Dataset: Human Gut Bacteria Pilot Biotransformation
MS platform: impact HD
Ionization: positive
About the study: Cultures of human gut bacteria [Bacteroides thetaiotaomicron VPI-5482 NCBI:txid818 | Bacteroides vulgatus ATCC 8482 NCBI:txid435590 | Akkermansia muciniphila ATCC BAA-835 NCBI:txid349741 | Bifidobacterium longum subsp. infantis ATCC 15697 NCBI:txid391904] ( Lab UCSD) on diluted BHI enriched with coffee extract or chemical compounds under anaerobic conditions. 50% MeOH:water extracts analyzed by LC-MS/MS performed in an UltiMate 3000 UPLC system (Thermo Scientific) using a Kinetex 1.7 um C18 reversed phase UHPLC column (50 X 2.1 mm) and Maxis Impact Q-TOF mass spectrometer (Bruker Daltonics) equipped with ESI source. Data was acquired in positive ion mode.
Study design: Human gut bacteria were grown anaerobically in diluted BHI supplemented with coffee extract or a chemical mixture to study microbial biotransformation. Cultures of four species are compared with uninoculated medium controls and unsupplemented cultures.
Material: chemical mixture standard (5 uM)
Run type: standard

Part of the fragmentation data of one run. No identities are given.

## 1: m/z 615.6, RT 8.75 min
177.1|4,
181.1|4,
187.0|6,
221.1|4,
555.5|3,
559.5|19,
613.5|4,
613.5|4,
615.3|3,
615.5|3,
615.6|100

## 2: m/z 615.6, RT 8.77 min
181.1|5,
271.1|3,
282.3|4,
559.5|21,
613.4|3,
613.6|7,
615.3|4,
615.4|4,
615.6|100

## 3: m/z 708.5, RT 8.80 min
123.0|7,
137.0|6,
181.1|8,
223.1|6,
231.0|6,
301.0|5,
365.1|9,
439.2|14,
495.3|85,
496.3|31,
497.3|10,
551.3|94,
552.3|34,
553.3|7,
559.5|10,
607.4|100,
608.4|46,
609.4|9,
663.5|62,
664.5|39,
665.5|12,
705.4|20,
705.4|8,
708.1|7

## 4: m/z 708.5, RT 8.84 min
123.0|5,
197.0|7,
209.9|6,
265.1|3,
353.2|4,
365.1|6,
439.2|8,
495.3|53,
496.3|13,
525.3|4,
551.3|55,
552.3|24,
553.3|4,
559.5|6,
607.4|100,
608.4|23,
609.4|4,
663.5|49,
664.5|25,
665.5|9,
705.4|8,
705.5|6,
706.4|4,
708.2|3,
708.4|4

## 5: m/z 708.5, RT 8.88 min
64.9|5,
114.4|6,
133.0|5,
175.0|5,
223.1|5,
345.1|5,
439.2|14,
495.3|53,
496.3|21,
497.3|6,
519.3|5,
551.3|80,
552.3|34,
553.3|11,
559.5|10,
607.4|100,
608.4|37,
609.4|8,
646.5|5,
663.5|67,
664.5|38,
665.5|13,
705.4|5,
705.5|5,
706.4|10

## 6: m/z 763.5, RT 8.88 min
100.1|17,
102.1|4,
107.9|4,
607.4|4,
615.6|3,
685.4|100,
686.4|61,
687.4|13

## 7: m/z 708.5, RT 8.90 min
154.9|6,
181.1|11,
187.0|5,
197.0|6,
253.1|5,
291.1|6,
365.1|10,
366.1|6,
381.2|6,
439.2|5,
495.3|67,
496.3|17,
497.3|5,
551.3|99,
552.3|34,
553.3|5,
607.4|100,
608.4|39,
609.4|15,
663.5|61,
664.5|21,
665.5|14,
705.4|7,
705.5|5,
708.5|14

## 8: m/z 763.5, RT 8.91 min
100.1|11,
102.1|9,
175.0|4,
237.1|4,
663.5|3,
685.4|100,
686.4|31,
687.4|9

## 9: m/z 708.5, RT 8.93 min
71.9|7,
104.9|8,
132.9|8,
162.0|5,
269.1|5,
365.1|6,
367.1|7,
367.2|6,
440.2|9,
441.2|6,
495.3|59,
496.3|29,
497.3|5,
551.3|78,
552.3|47,
553.3|7,
559.5|6,
607.4|100,
608.4|53,
609.4|10,
663.5|75,
664.5|33,
665.5|13,
666.5|6,
706.4|9

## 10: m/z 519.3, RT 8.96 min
187.0|9,
221.1|5,
253.1|5,
267.1|6,
293.1|6,
337.2|7,
349.2|5,
517.4|13,
519.3|100,
519.3|10

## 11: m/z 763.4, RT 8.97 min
83.0|4,
100.1|7,
104.9|4,
184.9|3,
309.1|3,
343.2|3,
431.3|3,
509.2|3,
551.3|5,
607.4|4,
685.4|100,
686.4|37,
687.4|13

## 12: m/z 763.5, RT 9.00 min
100.1|11,
197.0|5,
551.3|6,
685.4|100,
686.4|42,
687.4|9,
763.5|4

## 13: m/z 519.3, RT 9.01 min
104.9|4,
133.0|3,
161.0|4,
173.0|3,
176.0|7,
181.1|4,
197.0|4,
205.0|3,
231.0|4,
244.8|3,
347.2|4,
349.1|5,
517.4|8,
519.3|100

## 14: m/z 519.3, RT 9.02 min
104.9|7,
123.0|4,
184.9|3,
185.0|3,
223.1|3,
251.1|4,
385.2|4,
517.4|12,
519.3|100

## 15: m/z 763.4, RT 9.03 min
100.1|16,
102.1|6,
283.2|3,
685.4|100,
685.5|3,
686.4|61,
687.4|7,
760.5|3,
760.6|4,
763.5|4,
763.6|4

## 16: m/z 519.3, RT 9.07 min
104.9|6,
184.9|4,
184.9|3,
187.0|3,
237.1|2,
241.1|2,
269.0|4,
371.2|2,
437.2|2,
517.4|3,
519.3|100,
519.4|3

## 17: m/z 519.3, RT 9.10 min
104.9|7,
107.9|6,
177.1|2,
184.9|5,
277.2|2,
517.3|4,
517.3|3,
519.2|3,
519.3|100

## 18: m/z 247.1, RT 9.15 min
80.9|7,
104.9|7,
107.0|19,
124.0|100,
125.1|10,
148.0|41,
165.1|14,
184.9|5

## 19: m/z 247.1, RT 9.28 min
83.0|4,
107.0|11,
124.0|100,
148.1|19,
165.1|9

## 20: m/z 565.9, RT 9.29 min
80.9|9,
242.8|12,
276.9|11,
300.8|8,
300.9|10,
310.3|7,
316.9|7,
318.9|100,
319.9|9,
331.9|34,
332.9|7,
333.9|8,
355.9|37,
361.9|21,
362.9|8,
373.9|9,
520.9|7,
521.9|7,
529.9|18,
530.9|8,
544.9|10,
545.9|10,
547.9|45,
549.9|9,
561.9|9,
562.9|8,
563.9|26,
565.9|74

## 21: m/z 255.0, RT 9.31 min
98.9|100,
104.9|7,
116.9|66,
135.0|37,
153.0|18,
154.0|4,
173.0|5,
177.0|11,
195.0|28,
197.0|3,
213.0|13

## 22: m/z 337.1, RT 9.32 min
90.9|4,
104.9|100,
172.9|11,
184.9|8,
187.0|36,
195.0|4,
269.0|3,
337.1|14

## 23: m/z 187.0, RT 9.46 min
59.9|5,
78.0|5,
91.9|6,
104.9|100,
117.9|4,
123.9|4,
125.0|4,
135.0|8,
136.9|14,
137.9|9,
138.9|9,
151.9|8,
152.9|8,
153.9|19,
154.9|6,
155.0|4,
155.9|9,
156.9|14,
158.9|3,
160.9|5,
166.9|8,
167.9|7,
169.0|8,
169.9|11,
169.9|4,
170.9|7,
171.9|7,
173.9|4

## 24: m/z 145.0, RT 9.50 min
57.9|4,
62.0|6,
62.9|7,
70.9|13,
71.9|5,
72.9|11,
87.4|6,
87.9|4,
88.9|8,
88.9|12,
89.9|4,
90.9|32,
96.5|5,
108.9|5,
108.9|12,
115.9|24,
116.4|27,
116.9|58,
116.9|5,
117.4|7,
117.5|13,
117.9|18,
118.9|6,
124.0|12,
126.9|8,
132.9|7,
134.9|100,
136.9|18

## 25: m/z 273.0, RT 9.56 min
122.9|11,
132.9|7,
148.9|33,
150.9|9,
150.9|17,
152.9|27,
153.9|17,
154.9|12,
155.9|6,
166.9|22,
167.9|6,
169.0|23,
169.9|6,
170.9|12,
170.9|12,
172.9|7,
178.9|8,
182.9|5,
185.9|100,
187.9|41,
192.9|20,
194.9|21,
195.9|14,
196.9|9,
210.9|33,
212.9|42,
214.9|15,
231.0|5

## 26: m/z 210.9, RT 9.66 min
79.0|4,
86.0|6,
86.0|8,
90.9|4,
95.0|43,
99.4|8,
104.0|18,
107.0|4,
108.5|50,
116.0|72,
117.5|100,
117.9|3,
118.5|4,
125.0|41,
126.5|18,
132.1|4,
134.9|4,
146.0|19,
150.9|7,
152.9|4,
153.0|4,
153.9|6,
155.9|4,
168.9|4,
168.9|4,
169.9|5,
185.9|15,
188.9|4

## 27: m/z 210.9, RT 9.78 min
79.0|6,
86.0|9,
86.0|10,
95.0|20,
99.4|6,
104.0|19,
108.5|33,
114.9|4,
116.0|53,
117.5|100,
118.5|6,
124.0|5,
125.0|45,
126.5|10,
132.1|11,
134.9|5,
134.9|4,
145.0|4,
146.0|11,
148.9|6,
150.9|6,
150.9|7,
153.0|5,
153.9|5,
168.9|9,
171.0|4,
186.9|5,
210.9|5

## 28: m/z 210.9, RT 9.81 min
79.0|4,
86.0|6,
86.0|20,
95.0|43,
104.0|10,
107.0|6,
108.5|35,
109.9|4,
116.0|66,
117.0|4,
117.5|100,
124.0|13,
125.0|5,
125.0|43,
126.5|15,
132.1|14,
132.9|5,
134.9|12,
145.0|6,
146.0|18,
150.9|5,
152.9|6,
156.9|5,
167.0|5,
168.9|6,
179.9|4,
185.9|9,
186.9|5

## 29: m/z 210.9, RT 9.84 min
63.5|5,
79.0|10,
86.0|15,
86.0|38,
95.0|40,
96.5|9,
99.4|7,
104.0|18,
108.5|38,
116.0|50,
116.4|5,
117.5|100,
118.5|7,
123.9|12,
125.0|48,
126.5|13,
132.1|16,
134.9|5,
146.0|19,
150.9|9,
152.9|8,
152.9|6,
155.9|5,
167.0|5,
168.9|11,
171.9|6,
185.9|5,
204.9|7

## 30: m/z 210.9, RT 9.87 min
79.0|7,
86.0|6,
86.0|10,
95.0|30,
99.4|8,
104.0|19,
108.5|28,
116.0|56,
116.4|6,
117.0|7,
117.5|100,
118.9|5,
124.0|13,
125.0|40,
126.5|8,
132.1|17,
132.9|8,
134.9|6,
145.0|5,
146.0|17,
148.9|5,
150.9|14,
167.9|6,
175.0|5,
179.9|7,
185.9|7,
186.9|6,
210.9|5
